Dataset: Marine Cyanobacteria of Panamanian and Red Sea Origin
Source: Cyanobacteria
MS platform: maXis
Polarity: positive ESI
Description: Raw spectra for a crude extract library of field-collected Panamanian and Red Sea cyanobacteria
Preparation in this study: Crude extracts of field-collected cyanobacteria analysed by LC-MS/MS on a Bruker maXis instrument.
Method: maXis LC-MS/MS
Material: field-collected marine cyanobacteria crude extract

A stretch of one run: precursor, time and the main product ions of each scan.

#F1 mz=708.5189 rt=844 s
{245.1163, 217}
{439.2144, 303}
{495.2641, 471}
{496.2701, 318}
{497.2807, 254}
{551.3250, 456}
{552.3293, 314}
{608.4092, 213}
{663.4528, 606}
{664.4592, 318}
{704.5135, 355}
{704.6940, 243}
{705.5181, 531}
{705.5973, 243}
{706.4796, 209}
{706.5342, 262}
{706.7227, 932}
{708.5174, 999}

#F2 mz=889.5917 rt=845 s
{503.2448, 222}
{537.2557, 189}
{549.2484, 292}
{550.2537, 197}
{565.2407, 184}
{567.2980, 289}
{591.2615, 288}
{607.2974, 322}
{608.2722, 299}
{609.2713, 754}
{610.2740, 505}
{611.2847, 374}
{885.5856, 302}
{886.5940, 186}
{886.6660, 177}
{887.5707, 999}
{887.6548, 523}
{889.5800, 799}

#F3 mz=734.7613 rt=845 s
{164.0761, 49}
{209.0819, 75}
{235.0625, 88}
{253.0675, 177}
{254.0727, 73}
{271.0750, 76}
{383.2059, 150}
{452.7861, 52}
{455.3407, 55}
{496.2665, 63}
{500.3954, 85}
{551.3241, 49}
{599.7825, 50}
{663.4479, 50}
{731.6479, 46}
{732.6091, 59}
{732.7298, 245}
{734.7554, 999}

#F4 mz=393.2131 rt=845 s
{149.0254, 64}
{311.2732, 61}
{377.1732, 101}
{391.1619, 196}
{391.2018, 158}
{393.2100, 999}

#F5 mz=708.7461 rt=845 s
{161.0540, 68}
{427.3292, 70}
{460.3971, 63}
{495.2706, 181}
{496.2693, 114}
{551.3301, 80}
{607.3748, 43}
{663.4558, 121}
{664.4551, 82}
{687.4673, 49}
{704.7126, 60}
{705.5075, 88}
{705.5716, 77}
{706.4974, 116}
{706.7208, 260}
{708.7367, 999}

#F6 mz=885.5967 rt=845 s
{146.1161, 220}
{225.1403, 197}
{503.2466, 302}
{533.2548, 402}
{534.2638, 202}
{548.2383, 305}
{549.2515, 442}
{565.2404, 193}
{567.2950, 246}
{591.2578, 319}
{592.2641, 178}
{606.2866, 434}
{607.2893, 398}
{608.2693, 371}
{609.2696, 999}
{610.2755, 661}
{611.2842, 288}
{885.5890, 592}

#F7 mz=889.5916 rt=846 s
{503.2447, 202}
{537.2488, 192}
{549.2493, 207}
{550.2534, 163}
{565.2429, 223}
{567.2971, 283}
{591.2601, 310}
{592.2708, 139}
{593.2716, 168}
{607.2908, 190}
{608.2723, 280}
{609.2711, 999}
{610.2756, 446}
{611.2849, 300}
{886.5909, 117}
{887.5690, 542}
{887.6595, 291}
{889.5806, 502}

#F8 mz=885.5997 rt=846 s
{503.2409, 233}
{521.2516, 192}
{531.2440, 185}
{533.2587, 289}
{537.2484, 245}
{549.2485, 507}
{550.2551, 199}
{565.2466, 265}
{567.2928, 332}
{591.2569, 509}
{592.2635, 200}
{593.2659, 234}
{607.2886, 396}
{608.2694, 421}
{609.2704, 999}
{610.2721, 634}
{611.2869, 545}
{885.5887, 617}

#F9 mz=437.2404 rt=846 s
{435.1790, 90}
{435.2182, 229}
{435.4424, 56}
{437.2355, 999}

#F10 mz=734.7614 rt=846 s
{61.0596, 67}
{163.0743, 90}
{181.0500, 81}
{207.0665, 87}
{253.0686, 278}
{253.2879, 68}
{254.0746, 67}
{272.0834, 81}
{383.2017, 137}
{471.4811, 72}
{476.3475, 68}
{495.3271, 79}
{569.3191, 78}
{627.5212, 67}
{731.3862, 119}
{732.5177, 109}
{732.7363, 264}
{734.7527, 999}

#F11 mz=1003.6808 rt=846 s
{137.0550, 77}
{152.0788, 74}
{182.1357, 89}
{303.1666, 94}
{315.1216, 82}
{337.1286, 112}
{343.2088, 77}
{349.1244, 98}
{377.1223, 370}
{395.1418, 172}
{434.1855, 69}
{451.1980, 91}
{759.5671, 93}
{771.4872, 84}
{888.5792, 74}
{1000.7015, 418}
{1001.7155, 471}
{1003.6709, 999}

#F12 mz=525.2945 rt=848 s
{107.0895, 99}
{197.1332, 55}
{331.1762, 88}
{484.3580, 70}
{485.3751, 103}
{487.3818, 59}
{522.4346, 59}
{522.5961, 83}
{523.2672, 277}
{523.3458, 92}
{523.4478, 66}
{525.2887, 999}

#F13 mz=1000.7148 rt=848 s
{262.1797, 148}
{313.1029, 194}
{319.1156, 183}
{331.1183, 290}
{333.1422, 148}
{337.1371, 136}
{350.1296, 146}
{359.1097, 155}
{377.1259, 756}
{378.1279, 245}
{405.1815, 148}
{451.1961, 138}
{832.5449, 183}
{943.6463, 174}
{944.6726, 138}
{997.7048, 263}
{998.6884, 301}
{1000.7031, 999}

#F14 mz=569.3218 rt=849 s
{228.2319, 56}
{525.4037, 93}
{566.4592, 59}
{566.8798, 59}
{567.2915, 249}
{569.3137, 999}

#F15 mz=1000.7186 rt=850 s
{305.1371, 137}
{309.1313, 117}
{313.1010, 162}
{314.1695, 113}
{331.1187, 186}
{359.1042, 207}
{377.1207, 485}
{378.1339, 188}
{395.1338, 180}
{434.2624, 117}
{451.1973, 107}
{940.6743, 252}
{943.6434, 244}
{989.8096, 119}
{997.7073, 297}
{997.8622, 113}
{998.6968, 264}
{1000.7126, 999}

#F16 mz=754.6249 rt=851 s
{146.1156, 326}
{163.0743, 260}
{181.0520, 389}
{181.0918, 254}
{225.0754, 323}
{235.0589, 293}
{236.0748, 218}
{253.0681, 999}
{254.0669, 264}
{271.0806, 254}
{291.1578, 208}
{383.2047, 415}
{423.1959, 211}
{495.3315, 689}
{607.4550, 610}
{647.4488, 557}
{648.4570, 267}
{737.5992, 218}
